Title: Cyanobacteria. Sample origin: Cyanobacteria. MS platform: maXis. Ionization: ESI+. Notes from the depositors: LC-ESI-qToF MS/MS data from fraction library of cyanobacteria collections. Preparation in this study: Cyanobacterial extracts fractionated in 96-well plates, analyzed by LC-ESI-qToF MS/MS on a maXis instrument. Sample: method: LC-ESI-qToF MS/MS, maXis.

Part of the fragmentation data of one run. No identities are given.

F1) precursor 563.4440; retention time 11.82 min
m/z	int
105.089	12
109.124	11
226.997	26
285.239	100
286.240	24
301.271	38
362.994	15
561.439	18
561.509	38
561.550	32

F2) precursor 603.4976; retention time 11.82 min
m/z	int
221.152	11
279.252	10
291.253	22
345.269	10
363.324	9
375.329	12
555.506	13
600.553	13
601.432	11
601.560	100

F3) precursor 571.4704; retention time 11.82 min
m/z	int
226.995	13
299.227	8
357.311	83
358.316	30
369.267	8
432.302	8
462.950	8
569.364	8
569.423	35
569.530	100

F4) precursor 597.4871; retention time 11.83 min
m/z	int
226.998	45
281.312	21
319.288	63
496.478	31
497.482	25
517.535	20
531.513	29
533.486	22
595.500	100
595.975	26

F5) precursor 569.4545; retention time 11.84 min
m/z	int
147.173	8
227.042	27
357.381	100
358.384	40
363.065	9
431.084	9
478.718	11
567.640	11
567.653	12
567.848	11

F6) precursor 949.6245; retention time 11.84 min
m/z	int
193.197	66
369.218	54
371.213	100
373.345	58
507.391	55
534.470	38
593.506	57
594.521	40
947.932	70
948.046	45

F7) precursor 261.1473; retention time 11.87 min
m/z	int
109.100	88
132.883	88
165.130	73
179.064	83
187.131	85
246.990	100
259.179	63
259.226	60

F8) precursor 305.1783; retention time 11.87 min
m/z	int
82.904	57
117.112	60
237.234	62
239.003	66
282.092	72
294.134	62
303.228	100
303.266	68
303.316	54

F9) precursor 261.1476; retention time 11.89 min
m/z	int
165.123	90
179.910	78
189.064	82
205.166	100
223.853	78
259.221	69
259.252	90

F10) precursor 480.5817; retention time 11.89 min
m/z	int
141.066	64
200.061	69
223.180	59
228.048	61
289.228	64
365.122	77
393.270	61
412.491	64
441.474	100
444.262	67

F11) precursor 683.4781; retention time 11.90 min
m/z	int
181.116	58
195.140	37
449.467	51
559.613	48
560.627	100
592.628	27
601.648	38
669.739	68
681.696	27
681.744	28

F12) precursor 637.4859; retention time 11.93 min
m/z	int
226.997	22
345.273	17
347.288	100
348.289	24
362.997	16
431.006	21
498.993	20
569.430	16
635.555	25
635.610	31

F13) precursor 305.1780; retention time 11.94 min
m/z	int
121.039	25
141.852	21
169.176	20
231.160	21
259.284	20
263.176	25
274.061	20
303.172	100
303.206	19
303.257	20

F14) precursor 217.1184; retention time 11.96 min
m/z	int
156.971	49
215.091	46
215.121	100
215.163	36

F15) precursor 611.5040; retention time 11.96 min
m/z	int
243.095	36
282.318	43
313.223	40
317.207	52
321.245	87
333.237	47
588.355	36
594.491	41
609.414	100
609.451	85

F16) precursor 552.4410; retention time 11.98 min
m/z	int
159.115	13
171.055	13
205.033	14
213.110	15
227.167	13
279.226	20
325.284	15
481.304	14
535.502	15
550.627	100

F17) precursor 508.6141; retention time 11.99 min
m/z	int
122.059	31
256.308	34
268.301	31
312.951	33
469.333	56
470.333	48
502.361	30
505.423	39
505.509	42
506.558	100

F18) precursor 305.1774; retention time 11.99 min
m/z	int
68.072	29
172.113	28
236.132	20
303.101	18
303.145	18
303.191	100

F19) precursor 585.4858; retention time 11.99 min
m/z	int
147.108	38
293.205	52
325.212	36
331.223	48
430.873	38
492.564	36
582.510	52
582.919	61
583.435	100
583.517	38

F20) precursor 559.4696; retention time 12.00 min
m/z	int
166.096	25
213.162	28
293.201	34
333.199	28
346.238	28
347.257	95
348.254	36
557.041	31
557.330	37
557.412	100

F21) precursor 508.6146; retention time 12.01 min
m/z	int
123.077	68
162.954	61
253.207	67
256.293	100
334.726	58
439.152	58
473.377	63
506.347	85
506.385	64
506.574	69

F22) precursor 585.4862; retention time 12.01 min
m/z	int
293.206	48
325.272	34
329.165	41
345.239	40
351.231	42
352.103	33
361.235	49
483.374	41
582.404	100
583.434	78

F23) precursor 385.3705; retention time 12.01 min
m/z	int
109.063	63
121.063	60
121.098	62
185.136	62
241.202	64
317.179	65
327.195	71
354.216	67
371.234	72
383.280	100

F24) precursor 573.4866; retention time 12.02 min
m/z	int
226.948	19
333.239	100
334.239	18
468.174	15
530.305	15
530.419	18
569.881	14
570.359	20
571.329	20
571.434	21

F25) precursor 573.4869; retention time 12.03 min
m/z	int
156.145	16
333.239	100
334.242	26
435.317	15
498.386	40
507.389	22
570.333	25
570.424	18
571.436	56
571.533	19

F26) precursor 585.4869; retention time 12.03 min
m/z	int
133.107	29
155.062	45
293.209	100
351.228	57
361.243	33
484.369	45
485.387	51
582.407	70
583.428	60
583.627	37

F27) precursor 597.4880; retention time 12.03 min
m/z	int
138.094	15
170.096	14
331.217	18
362.920	19
529.394	19
594.312	19
595.381	100
595.521	15
595.654	26
595.709	14

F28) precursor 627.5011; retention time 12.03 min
m/z	int
207.100	25
231.137	28
287.157	30
337.236	100
455.319	25
567.444	27
609.463	27
624.473	29
624.663	30
625.454	47

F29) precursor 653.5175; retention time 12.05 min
m/z	int
227.146	61
341.202	56
361.242	57
375.254	93
376.252	65
529.388	71
583.424	78
650.490	62
651.455	69
651.493	100

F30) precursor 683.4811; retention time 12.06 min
m/z	int
155.107	47
165.127	44
293.177	46
359.025	49
386.241	48
487.374	43
613.476	100
680.467	64
681.475	47
681.518	60

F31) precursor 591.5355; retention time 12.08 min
m/z	int
258.143	33
277.178	47
352.887	31
433.366	31
475.405	39
517.419	96
518.418	58
588.596	40
589.388	100
589.437	81

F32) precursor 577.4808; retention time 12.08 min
m/z	int
163.083	23
296.344	24
299.194	44
327.225	30
374.168	23
431.343	24
498.395	36
499.404	29
574.445	34
575.409	100

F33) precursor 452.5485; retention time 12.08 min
m/z	int
187.039	77
232.139	100
242.281	74
256.836	82
329.131	62
353.991	72
372.104	77
381.258	64
436.496	93
450.405	71

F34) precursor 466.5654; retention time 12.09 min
m/z	int
147.117	54
228.274	54
242.288	67
265.963	80
319.344	51
323.215	54
425.313	52
434.257	51
463.299	69
463.767	100

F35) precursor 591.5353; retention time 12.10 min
m/z	int
505.516	22
516.535	21
517.523	64
518.530	34
520.507	30
521.520	45
525.384	24
573.606	31
589.512	47
589.560	100

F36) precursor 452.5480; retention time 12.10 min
m/z	int
174.140	73
191.210	76
353.347	73
365.330	64
415.477	75
437.478	80
449.301	80
450.287	76
450.413	100

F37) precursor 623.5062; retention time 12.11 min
m/z	int
301.234	68
307.289	72
371.311	89
415.358	78
543.541	81
620.529	62
620.544	82
620.583	100
621.581	78
623.501	86

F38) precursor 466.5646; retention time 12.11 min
m/z	int
123.068	47
158.994	50
226.996	72
237.153	56
242.299	46
381.366	46
463.465	79
463.871	100
464.370	53
464.404	78

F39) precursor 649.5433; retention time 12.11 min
m/z	int
301.270	43
375.326	48
407.366	55
408.359	41
547.505	100
579.581	38
593.564	44
646.594	53
646.652	45
647.597	65

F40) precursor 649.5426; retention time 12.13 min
m/z	int
211.104	80
288.240	45
334.309	45
361.300	64
393.380	44
547.496	44
584.629	44
593.577	73
646.600	44
647.572	100

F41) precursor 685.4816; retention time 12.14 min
m/z	int
125.096	14
229.162	14
467.445	13
546.415	25
614.434	14
619.439	20
681.509	14
681.634	13
683.341	26
683.433	100

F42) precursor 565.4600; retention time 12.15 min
m/z	int
158.963	36
226.950	50
351.229	100
352.231	40
353.242	25
362.924	21
417.355	22
430.909	29
547.485	21
563.402	71

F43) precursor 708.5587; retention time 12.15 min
m/z	int
383.143	19
439.199	44
495.263	100
496.268	64
551.326	85
607.390	20
663.453	91
664.458	47
665.447	20
705.252	23

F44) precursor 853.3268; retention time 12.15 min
m/z	int
130.061	20
184.937	24
277.177	22
437.130	46
439.126	21
440.134	26
653.439	30
851.263	100
851.576	36
851.661	22

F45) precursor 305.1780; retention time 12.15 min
m/z	int
136.057	34
148.074	45
243.973	29
263.116	45
303.142	100
303.184	41

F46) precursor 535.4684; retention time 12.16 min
m/z	int
151.107	48
167.986	51
170.872	52
193.125	65
213.162	50
226.950	100
257.082	50
265.964	49
313.214	70
532.451	67

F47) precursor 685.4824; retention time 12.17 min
m/z	int
315.183	14
349.743	12
664.457	12
665.459	14
682.359	13
683.365	15
683.434	100

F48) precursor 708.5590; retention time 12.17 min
m/z	int
439.202	23
495.267	100
496.268	37
497.268	12
551.329	47
552.331	14
607.389	17
608.393	14
663.453	65
664.456	38

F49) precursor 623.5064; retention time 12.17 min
m/z	int
107.887	41
221.118	62
250.183	39
299.199	100
315.227	63
331.223	95
420.880	68
620.415	52
621.423	40
621.464	70

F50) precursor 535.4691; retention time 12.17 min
m/z	int
165.129	37
249.145	30
263.196	33
284.327	29
395.357	32
462.370	28
532.350	49
532.547	32
533.412	100
533.553	31

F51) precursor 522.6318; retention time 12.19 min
m/z	int
240.264	43
268.304	37
270.313	100
271.317	37
312.325	36
340.354	34
388.859	48
520.338	35
520.405	46
520.581	53

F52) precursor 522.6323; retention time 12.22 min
m/z	int
224.114	42
235.139	40
269.286	40
270.313	100
344.338	44
352.903	44
447.374	39
455.259	49
519.405	62
520.587	79

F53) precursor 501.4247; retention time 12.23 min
m/z	int
158.962	52
185.890	19
226.951	100
227.953	25
299.193	28
355.052	18
362.920	41
469.365	32
498.579	22
499.411	18

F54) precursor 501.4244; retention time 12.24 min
m/z	int
158.964	32
204.068	24
226.952	100
230.977	22
305.191	22
364.938	21
469.366	71
471.362	26
498.576	27
499.367	27

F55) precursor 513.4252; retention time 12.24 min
m/z	int
158.972	8
203.136	9
209.042	8
243.945	13
285.183	100
286.183	17
287.187	8
302.215	12
303.094	8
510.565	9

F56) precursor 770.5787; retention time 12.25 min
m/z	int
108.081	100
226.951	63
245.144	18
261.142	14
277.128	13
299.196	16
430.913	22
498.895	18
529.343	13
566.901	18

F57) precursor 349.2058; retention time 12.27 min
m/z	int
68.893	33
193.126	28
206.122	37
207.189	34
216.967	26
331.384	26
347.216	17
347.247	37
347.325	100

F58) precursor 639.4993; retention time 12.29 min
m/z	int
121.151	22
207.181	26
227.039	22
245.204	22
347.357	53
470.108	22
569.533	32
572.689	22
637.699	100
637.790	35

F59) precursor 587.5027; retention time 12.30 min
m/z	int
133.147	15
227.036	31
293.333	14
305.341	15
333.370	21
472.562	14
495.411	14
545.545	20
585.622	26
585.683	100

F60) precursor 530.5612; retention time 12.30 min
m/z	int
177.173	52
227.041	100
286.351	52
311.037	63
343.364	48
401.392	49
486.445	49
528.626	88
528.667	54
528.775	79

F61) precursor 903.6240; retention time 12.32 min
m/z	int
159.025	39
227.040	89
547.490	60
575.491	100
576.495	47
606.535	49
635.135	51
661.554	43
693.704	34
901.900	43

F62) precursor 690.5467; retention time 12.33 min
m/z	int
249.230	26
393.417	31
449.459	30
560.630	31
601.640	43
602.641	59
671.751	48
672.749	35
686.708	36
687.708	100

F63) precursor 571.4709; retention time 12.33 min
m/z	int
235.219	25
274.296	20
287.272	19
359.395	100
501.579	37
502.598	35
568.611	21
569.537	92
569.637	25
569.680	40

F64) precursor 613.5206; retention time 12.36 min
m/z	int
226.991	32
291.286	25
319.286	27
321.298	26
333.305	100
334.308	48
375.325	33
611.461	36
611.543	75
611.585	88

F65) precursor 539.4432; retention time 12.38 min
m/z	int
226.955	1
235.166	2
327.229	100
328.232	25
329.236	5
492.556	1
501.388	3
536.610	3
537.586	1
537.607	2

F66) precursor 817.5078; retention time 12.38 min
m/z	int
459.217	11
520.240	8
545.254	100
546.257	48
547.263	14
573.251	23
574.252	14
605.275	83
606.280	38
815.511	21

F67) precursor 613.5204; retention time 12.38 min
m/z	int
292.231	25
319.221	29
321.236	43
333.242	66
334.245	48
335.244	29
376.250	34
610.649	26
611.457	100
611.920	70

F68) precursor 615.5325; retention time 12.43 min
m/z	int
220.183	16
291.289	27
321.301	52
322.304	19
359.289	26
361.309	19
612.605	20
613.017	16
613.458	80
613.603	100

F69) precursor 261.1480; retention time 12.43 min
m/z	int
115.928	69
161.088	69
171.094	69
180.025	80
204.142	96
259.167	100
259.222	85

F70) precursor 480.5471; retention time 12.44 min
m/z	int
216.141	40
227.000	53
256.309	100
257.325	46
343.018	40
371.238	38
437.369	45
477.311	38
477.824	41
478.486	65

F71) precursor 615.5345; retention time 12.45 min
m/z	int
207.142	11
226.992	10
291.289	12
321.304	14
322.305	10
336.369	10
359.288	11
611.554	8
613.459	31
613.596	100

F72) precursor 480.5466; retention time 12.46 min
m/z	int
107.985	42
158.992	36
199.071	39
228.275	35
239.172	54
256.308	100
314.696	38
326.398	38
359.307	46
441.388	87

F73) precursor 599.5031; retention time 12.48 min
m/z	int
190.200	61
227.038	98
320.349	48
365.391	72
366.398	73
498.580	66
596.616	100
596.833	53
597.619	49
597.674	63

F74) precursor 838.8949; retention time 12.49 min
m/z	int
227.038	69
263.224	16
431.075	19
567.104	22
568.126	16
627.495	100
628.502	18
629.499	20
703.128	22
771.137	17

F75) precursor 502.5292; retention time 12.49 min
m/z	int
159.028	70
172.184	68
175.141	32
179.050	30
184.956	44
227.039	100
320.993	30
438.421	32
500.564	38
500.711	46

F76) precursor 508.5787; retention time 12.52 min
m/z	int
197.133	3
256.277	18
272.340	4
284.312	6
322.890	4
437.272	7
439.176	4
505.533	4
506.595	5
508.582	100
